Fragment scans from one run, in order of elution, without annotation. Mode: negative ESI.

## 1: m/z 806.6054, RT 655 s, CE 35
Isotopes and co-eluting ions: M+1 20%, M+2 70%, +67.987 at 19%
722.2934 100
638.4857 88
554.5549 19
721.6725 13
470.6840 6
720.4174 3

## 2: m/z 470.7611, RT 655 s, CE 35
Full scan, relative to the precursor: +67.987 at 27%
386.6604 100
302.9004 6

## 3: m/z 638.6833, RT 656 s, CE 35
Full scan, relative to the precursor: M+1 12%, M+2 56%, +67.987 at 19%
554.4716 100
470.5745 31
552.6720 14
386.7897 2

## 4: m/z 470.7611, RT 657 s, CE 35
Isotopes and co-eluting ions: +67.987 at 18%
386.6566 100
302.8850 6

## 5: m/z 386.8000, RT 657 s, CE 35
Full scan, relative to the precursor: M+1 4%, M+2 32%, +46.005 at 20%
302.8918 100

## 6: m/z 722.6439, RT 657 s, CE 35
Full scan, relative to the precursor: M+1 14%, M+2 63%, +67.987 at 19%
638.4160 100
554.5848 28
586.6221 19
636.6083 14
584.6395 7
470.4828 7

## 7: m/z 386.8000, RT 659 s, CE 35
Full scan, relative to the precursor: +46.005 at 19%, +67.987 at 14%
302.9265 100

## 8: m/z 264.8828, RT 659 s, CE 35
236.1172 100
181.0216 42
218.9124 28
125.8589 23

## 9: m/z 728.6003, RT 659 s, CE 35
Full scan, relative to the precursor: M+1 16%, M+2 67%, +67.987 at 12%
644.4752 100
560.6334 23
642.7019 4
641.8746 2

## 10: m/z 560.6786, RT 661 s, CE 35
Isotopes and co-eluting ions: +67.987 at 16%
476.6617 100
392.8877 2

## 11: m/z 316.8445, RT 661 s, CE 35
270.7583 100
232.7904 17

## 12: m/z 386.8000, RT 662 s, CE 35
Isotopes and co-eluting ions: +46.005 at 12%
302.8484 100

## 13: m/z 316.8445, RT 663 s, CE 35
270.8630 100
232.8861 17

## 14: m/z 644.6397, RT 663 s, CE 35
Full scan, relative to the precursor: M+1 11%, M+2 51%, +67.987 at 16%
560.4918 100
476.7741 13
468.7854 2

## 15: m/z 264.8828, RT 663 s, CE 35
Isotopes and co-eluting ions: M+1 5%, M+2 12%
180.9842 100
221.1515 51
219.0757 39
160.8788 21
96.9550 18

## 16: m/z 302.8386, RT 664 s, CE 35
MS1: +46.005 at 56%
218.9724 100

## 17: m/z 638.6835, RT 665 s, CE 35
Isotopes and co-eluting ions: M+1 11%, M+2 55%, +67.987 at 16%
554.4308 100
553.7836 11
551.9728 8
552.7598 5

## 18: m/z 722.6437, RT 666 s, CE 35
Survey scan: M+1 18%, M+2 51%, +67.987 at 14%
638.2964 100
554.4460 18
635.7553 5
586.7892 5
470.5301 5
585.0248 3
636.4562 2

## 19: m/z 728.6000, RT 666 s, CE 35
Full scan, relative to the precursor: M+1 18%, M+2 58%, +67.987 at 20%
644.4613 100
560.6125 19
554.1320 5
551.8975 2

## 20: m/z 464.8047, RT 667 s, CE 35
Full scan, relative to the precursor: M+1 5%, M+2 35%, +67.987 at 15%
296.7647 100
379.0650 6
378.1845 6

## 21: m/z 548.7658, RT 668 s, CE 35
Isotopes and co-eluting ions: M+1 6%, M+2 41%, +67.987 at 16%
464.4377 100
296.8162 22
463.6758 16
212.8776 3
462.0056 2

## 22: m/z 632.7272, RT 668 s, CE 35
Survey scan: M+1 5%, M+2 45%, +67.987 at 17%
548.5379 100
547.7722 73
464.3557 66
380.4249 33
296.8300 16
378.1042 15
549.3916 11
545.9260 11
560.5369 6
465.1180 5

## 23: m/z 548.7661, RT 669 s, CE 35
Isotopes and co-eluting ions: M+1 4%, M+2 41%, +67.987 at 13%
464.4418 100
296.7948 21
463.7162 12

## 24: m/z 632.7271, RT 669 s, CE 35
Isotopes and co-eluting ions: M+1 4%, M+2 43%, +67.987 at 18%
548.2747 100
464.3406 41
380.4297 28
465.0860 5
470.9111 5
461.9384 5
584.0425 4
545.9852 4
334.2776 4
586.7916 3

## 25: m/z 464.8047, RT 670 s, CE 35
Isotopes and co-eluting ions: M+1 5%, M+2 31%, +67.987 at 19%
380.6630 100
296.7174 28
380.0137 17
378.2888 7

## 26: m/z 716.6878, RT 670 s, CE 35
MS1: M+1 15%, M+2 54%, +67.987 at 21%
632.6005 100
548.7425 75
631.8373 64
548.1135 40
550.4419 38
602.0253 34
580.4623 32
572.8010 31
655.8441 27
629.9722 26

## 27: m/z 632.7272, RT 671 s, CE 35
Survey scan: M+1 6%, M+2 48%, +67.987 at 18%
548.4511 100
547.8015 37
546.2924 18
549.2559 17
297.0555 11
538.6407 9
470.7010 7
334.3553 5
378.3159 3
535.0268 3

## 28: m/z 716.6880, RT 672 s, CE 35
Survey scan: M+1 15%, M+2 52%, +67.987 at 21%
548.4579 100
632.2230 94
550.4984 50
464.4322 22
670.6055 14
554.6508 13
614.8754 13
610.5659 11
583.9324 8
580.4073 8

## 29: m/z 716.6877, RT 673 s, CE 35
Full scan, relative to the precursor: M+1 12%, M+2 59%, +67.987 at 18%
632.1091 100
548.5237 56
632.8297 55
550.7325 31
464.3995 18
572.7979 15
462.9253 11
380.7794 10
586.1733 10
656.1856 9

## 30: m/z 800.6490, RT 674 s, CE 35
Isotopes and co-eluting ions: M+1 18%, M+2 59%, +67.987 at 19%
715.7099 100
632.4179 96
716.5027 92
548.3824 81
631.7517 40
464.4855 36
380.7742 16
713.5300 9
547.5681 9
634.5261 9

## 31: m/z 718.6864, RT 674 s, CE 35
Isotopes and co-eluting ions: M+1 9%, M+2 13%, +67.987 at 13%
634.6077 100
550.6443 74
634.0012 62
672.3974 12
380.7363 9
375.2391 8
548.4858 7
466.6990 6
552.6503 5
585.6651 4

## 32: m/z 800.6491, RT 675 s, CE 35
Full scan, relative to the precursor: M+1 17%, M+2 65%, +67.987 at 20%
548.3472 100
632.4091 73
716.4677 69
715.6238 46
464.4686 41
631.6685 34
634.3627 9
754.6545 5
629.7873 5
463.7596 4

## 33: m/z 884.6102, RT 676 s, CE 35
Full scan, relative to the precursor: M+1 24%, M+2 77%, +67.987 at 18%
716.1446 100
632.3150 78
800.3688 48
548.6367 42
464.5128 20
548.0186 18
799.4920 17
380.7719 8
380.1232 7
631.7057 7

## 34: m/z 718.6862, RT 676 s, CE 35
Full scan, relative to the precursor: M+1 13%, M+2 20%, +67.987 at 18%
634.4921 100
550.3212 24
633.6369 13
552.4141 7
548.3570 7
672.6360 6
380.7798 5
616.0339 5
603.8588 4
585.8426 4

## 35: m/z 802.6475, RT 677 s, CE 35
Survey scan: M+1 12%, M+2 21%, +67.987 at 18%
718.2514 100
634.4467 76
550.4165 38
548.4389 22
632.0735 10
756.6316 9
464.3283 9
716.6255 5
715.8633 4
465.8345 4

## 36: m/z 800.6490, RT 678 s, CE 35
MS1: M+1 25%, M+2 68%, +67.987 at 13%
632.5195 100
548.3450 75
716.5236 68
715.5498 42
464.3840 28
631.5366 17
380.7065 13
754.4017 5
634.5846 5
296.7867 4

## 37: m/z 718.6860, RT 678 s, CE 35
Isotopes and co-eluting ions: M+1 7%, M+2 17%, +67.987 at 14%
634.5989 100
548.4973 29
552.4676 22
550.2531 19
633.9444 14
550.8649 12
574.6968 11
672.8840 10
611.6501 8
616.4169 7

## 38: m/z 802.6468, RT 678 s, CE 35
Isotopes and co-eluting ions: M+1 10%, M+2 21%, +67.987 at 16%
718.5797 100
634.4182 63
717.8322 57
550.5396 40
633.6286 20
756.6287 18
548.1840 17
632.2197 13
784.2546 10
549.0067 8

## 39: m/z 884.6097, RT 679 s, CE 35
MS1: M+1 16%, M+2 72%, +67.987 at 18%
716.0714 100
632.1794 89
548.4136 74
799.8393 61
800.5677 34
464.4529 21
838.3687 15
714.9744 6
629.7392 6
798.3911 4

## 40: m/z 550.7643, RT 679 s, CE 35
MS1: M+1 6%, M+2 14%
382.6586 100
380.6989 58
467.2487 54
532.7366 36
381.8599 32
463.7009 26
324.2031 24
486.9631 19
282.1011 18
299.0330 17

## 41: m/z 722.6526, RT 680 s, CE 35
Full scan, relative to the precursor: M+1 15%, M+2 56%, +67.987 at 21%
676.4659 100
638.6751 75
554.4836 23
637.9574 12
592.3720 10
704.6166 9
636.5922 8

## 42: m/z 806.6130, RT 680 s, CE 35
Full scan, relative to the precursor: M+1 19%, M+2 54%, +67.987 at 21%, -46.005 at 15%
722.2149 100
638.4097 60
720.4770 16
554.5179 9
760.3809 4
788.5027 2

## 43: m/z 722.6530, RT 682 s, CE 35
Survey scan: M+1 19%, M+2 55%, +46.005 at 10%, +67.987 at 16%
638.4097 100
676.4139 76
592.5870 22
636.8553 6
554.5977 4
655.9648 3
639.0168 3
677.4769 2

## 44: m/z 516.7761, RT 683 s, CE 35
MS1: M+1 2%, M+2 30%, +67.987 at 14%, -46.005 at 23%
432.7964 100
337.2624 57
293.1496 47
430.7435 22
245.0503 6
348.8335 5
365.1205 4
450.0403 4
471.0814 4
480.7536 3

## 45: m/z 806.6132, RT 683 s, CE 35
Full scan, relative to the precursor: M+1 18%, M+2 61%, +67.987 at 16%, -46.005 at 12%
722.3812 100
638.3890 29
721.4351 12
554.3684 8
720.3726 8
760.4202 6
723.0385 4
544.1562 3
636.5994 2
470.9315 2

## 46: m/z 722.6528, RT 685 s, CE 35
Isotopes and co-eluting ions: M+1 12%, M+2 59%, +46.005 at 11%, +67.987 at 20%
676.3287 100
638.4220 78
554.4783 18
592.5471 11
636.6234 6
470.7343 3

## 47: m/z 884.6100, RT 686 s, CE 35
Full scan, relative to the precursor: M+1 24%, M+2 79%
716.0430 100
632.3513 66
799.8934 64
548.3146 56
464.3840 26
800.6681 18
631.7065 12
716.9091 6
714.2647 5
837.6719 4

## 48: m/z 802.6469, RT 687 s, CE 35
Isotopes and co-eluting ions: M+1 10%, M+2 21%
634.3140 100
717.8872 91
718.6645 77
550.4377 67
548.4218 43
466.7216 21
380.6886 17
632.4792 13
784.3375 13
464.6835 10

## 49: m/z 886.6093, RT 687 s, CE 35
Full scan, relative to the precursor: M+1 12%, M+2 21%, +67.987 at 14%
802.2584 100
718.1066 89
634.5684 46
550.4514 31
840.4948 23
633.8306 20
380.6651 18
548.2017 14
716.2181 13
548.8958 12

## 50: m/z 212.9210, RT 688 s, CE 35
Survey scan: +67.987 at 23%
128.8749 100

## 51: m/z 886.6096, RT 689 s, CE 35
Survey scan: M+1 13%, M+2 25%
718.1813 100
802.0898 73
550.2305 66
634.3782 56
802.6907 40
840.4399 31
716.1340 30
466.4549 27
548.1908 24
800.3188 21

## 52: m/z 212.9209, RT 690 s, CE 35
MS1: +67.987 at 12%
128.9180 100

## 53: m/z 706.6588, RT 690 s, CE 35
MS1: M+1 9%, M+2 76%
622.3994 100
538.5555 90
454.6852 20
537.9030 6
380.8239 3
688.9752 3

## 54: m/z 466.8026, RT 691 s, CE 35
382.8672 100
382.1434 33
298.7325 11
393.1912 5
418.1527 4
296.7148 4

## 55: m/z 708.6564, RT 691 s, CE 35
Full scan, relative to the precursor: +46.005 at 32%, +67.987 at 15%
540.4377 100
624.3455 85
456.4430 28
538.5720 27
662.4210 7
372.4589 6
624.9662 5
622.2573 3
370.4007 3

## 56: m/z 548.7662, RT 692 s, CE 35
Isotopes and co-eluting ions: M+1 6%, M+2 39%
464.4777 100
380.6956 54
379.9927 8

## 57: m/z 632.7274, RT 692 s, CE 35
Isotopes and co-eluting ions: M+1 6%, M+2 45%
464.4799 100
548.6481 75
547.9848 47
556.6205 33
380.4633 29
296.9950 18
547.0101 17
465.1086 7
296.1669 5
518.6604 3

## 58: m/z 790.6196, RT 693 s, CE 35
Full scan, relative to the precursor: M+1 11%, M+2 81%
622.4471 100
538.3269 70
706.1740 66
454.2272 30
743.9750 19
454.9702 6
536.5710 4
715.9172 4
370.8914 3

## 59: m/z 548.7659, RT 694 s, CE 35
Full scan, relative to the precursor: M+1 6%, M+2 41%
463.9700 100
296.8411 55
475.0591 34
355.4149 28
488.2135 13
462.9398 13
381.2220 12
378.2540 8
212.9138 7
465.2767 6

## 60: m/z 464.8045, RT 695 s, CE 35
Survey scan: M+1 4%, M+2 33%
380.8311 100
380.1442 50
378.7790 10
447.4532 4

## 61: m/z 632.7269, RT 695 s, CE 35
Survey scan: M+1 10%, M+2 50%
548.0521 100
464.4255 78
380.4189 70
548.8164 58
576.8318 50
463.6722 19
405.8066 8
319.7739 7

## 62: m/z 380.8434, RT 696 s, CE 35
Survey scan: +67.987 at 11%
296.7278 100
169.9051 96
363.9591 78
172.0796 48
362.8764 20
128.9154 16
339.0544 10
342.2890 10
254.2027 7
362.1972 7

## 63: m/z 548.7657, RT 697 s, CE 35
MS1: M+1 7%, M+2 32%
464.8602 100
464.1578 79
401.0307 15
502.7593 12
297.1318 11
519.5333 9
405.2512 6
506.2000 5
378.0599 3
463.1249 3

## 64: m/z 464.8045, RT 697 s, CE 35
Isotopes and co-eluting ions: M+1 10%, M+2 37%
380.8828 100
380.1474 48
296.8035 22
378.8794 19
321.8025 18
378.0226 12
389.0584 9
256.0925 8
319.9959 7
284.9773 5

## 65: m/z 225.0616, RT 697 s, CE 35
179.0410 100

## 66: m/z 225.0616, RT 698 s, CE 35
179.0444 100

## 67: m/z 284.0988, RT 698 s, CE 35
182.0450 100
269.1797 66
266.0704 41
268.1201 31
103.9415 23
256.0217 20
240.1600 16
200.0400 16
255.0118 13
247.8587 11

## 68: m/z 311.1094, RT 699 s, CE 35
237.0494 100
183.1829 43
267.7480 37
193.0012 32
205.1777 24
224.1642 19
252.1598 16
294.9203 12
268.9216 10
130.9586 10

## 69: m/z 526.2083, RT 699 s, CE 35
355.1484 100
356.1819 42
379.0447 32
337.3643 20
453.0220 19
174.8879 15
342.1424 13
441.7516 11
489.8188 10
452.3170 8

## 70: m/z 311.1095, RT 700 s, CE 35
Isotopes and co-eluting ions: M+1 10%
237.0981 100
238.9219 49
294.9045 37
112.9205 35
251.1981 33
161.1151 30
281.9983 23
182.9680 14
131.0117 12
178.9437 11

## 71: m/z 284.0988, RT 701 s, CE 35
182.1571 100
131.9536 60
267.8817 39
266.1573 33
269.0053 26
104.1057 25
239.9242 16
255.9409 12
200.1298 11
241.1402 8

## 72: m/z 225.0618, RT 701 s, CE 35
179.1095 100

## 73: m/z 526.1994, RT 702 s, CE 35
355.1608 100
356.1023 34
379.7815 14
337.1306 13
174.8512 12
378.1335 12
507.7713 11
192.9973 11
342.0953 10
379.1145 8

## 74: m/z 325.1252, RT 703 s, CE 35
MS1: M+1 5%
192.9989 100
265.1590 45
131.9882 3
183.0646 2
307.0089 2
247.1203 2

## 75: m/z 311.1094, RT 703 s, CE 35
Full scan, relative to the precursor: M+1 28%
237.1647 100
161.0687 23
293.1050 17
239.0229 8
227.0569 6
241.0542 5
202.8581 5
283.0604 5
213.0876 4
183.9881 4

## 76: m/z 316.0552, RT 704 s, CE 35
131.9427 100
131.0484 7
145.0206 5
298.1411 3
146.1427 3

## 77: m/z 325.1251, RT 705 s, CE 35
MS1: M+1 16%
193.0040 100
265.0821 70
247.0875 9
175.0270 4
145.1062 3
100.9847 2

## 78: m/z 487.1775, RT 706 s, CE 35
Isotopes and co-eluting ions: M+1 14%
341.2102 100
145.0840 86
403.1971 3
329.0673 2

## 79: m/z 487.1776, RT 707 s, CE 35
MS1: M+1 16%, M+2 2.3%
341.1644 100
145.0563 66

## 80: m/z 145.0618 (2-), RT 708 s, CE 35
126.9883 100
128.0238 13
109.0583 6

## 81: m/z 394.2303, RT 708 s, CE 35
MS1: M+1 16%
145.1082 100
127.0605 6
128.1720 2

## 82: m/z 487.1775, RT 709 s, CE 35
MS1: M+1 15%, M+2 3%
341.1400 100
145.0061 73

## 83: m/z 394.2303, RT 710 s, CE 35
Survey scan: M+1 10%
144.9726 100
127.0699 11

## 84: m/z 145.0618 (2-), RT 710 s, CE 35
127.0001 100
127.9866 12
109.0610 6

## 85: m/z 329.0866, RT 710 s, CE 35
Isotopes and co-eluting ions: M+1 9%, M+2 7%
145.0003 100
127.0224 8

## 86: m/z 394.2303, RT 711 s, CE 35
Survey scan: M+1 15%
145.0638 100
126.8204 4

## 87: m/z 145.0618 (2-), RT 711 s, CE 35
126.9873 100
127.9969 14
109.0607 7

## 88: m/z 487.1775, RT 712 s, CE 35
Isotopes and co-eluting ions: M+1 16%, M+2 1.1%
342.1048 100
145.0625 100
341.2176 70
146.0795 27

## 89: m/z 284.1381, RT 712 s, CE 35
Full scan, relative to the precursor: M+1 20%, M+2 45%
145.0190 100
256.2493 14
269.0301 10
181.9943 6

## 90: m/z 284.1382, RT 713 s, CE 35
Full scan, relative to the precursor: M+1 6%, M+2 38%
145.0049 100
269.1230 20
182.0737 8
265.9482 4
240.2203 4
182.9613 2

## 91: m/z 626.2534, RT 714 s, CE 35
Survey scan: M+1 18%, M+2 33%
521.4543 100

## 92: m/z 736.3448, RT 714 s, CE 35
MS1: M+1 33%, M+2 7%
392.3019 100
574.2033 31
556.2818 19

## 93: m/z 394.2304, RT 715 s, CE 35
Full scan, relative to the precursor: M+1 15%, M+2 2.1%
145.0605 100
316.0896 56
377.0651 34
146.1227 23
280.2367 21
126.9307 10
215.2692 9
128.0359 9
141.0523 9

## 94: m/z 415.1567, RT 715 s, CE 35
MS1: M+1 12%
268.9746 100
179.1233 43
145.0962 20

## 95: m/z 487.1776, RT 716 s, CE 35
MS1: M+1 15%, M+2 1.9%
342.2514 100
145.0572 58
341.1545 40
146.0694 29
221.1648 4
305.1791 2
311.2919 2

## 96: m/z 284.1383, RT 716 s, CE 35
144.9893 100
269.1103 50
182.1658 38
256.2301 10
206.1508 8
266.0518 4
101.1272 3
211.0453 3
192.0922 2

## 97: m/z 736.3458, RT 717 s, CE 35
392.8497 100
646.1461 83

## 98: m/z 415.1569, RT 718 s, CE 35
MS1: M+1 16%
268.8253 100
148.5581 29

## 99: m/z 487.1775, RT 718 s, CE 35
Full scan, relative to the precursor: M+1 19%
342.2278 100
145.1828 83
146.0374 52
341.0447 48
178.7951 4
304.9738 4
281.1772 3
184.2172 2

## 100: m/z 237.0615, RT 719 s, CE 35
86.9950 100
128.9023 55
219.0222 26
111.1327 2

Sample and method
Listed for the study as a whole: Petroselinum crispum, blank sample
Acquired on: LTQ-FT (Thermo Fisher Scientific)
Sample: cultivar: Paramount; organism: Petroselinum crispum; treatment: greenhouse grown; tissue: shoot
Title: LC-MS analysis of parsley
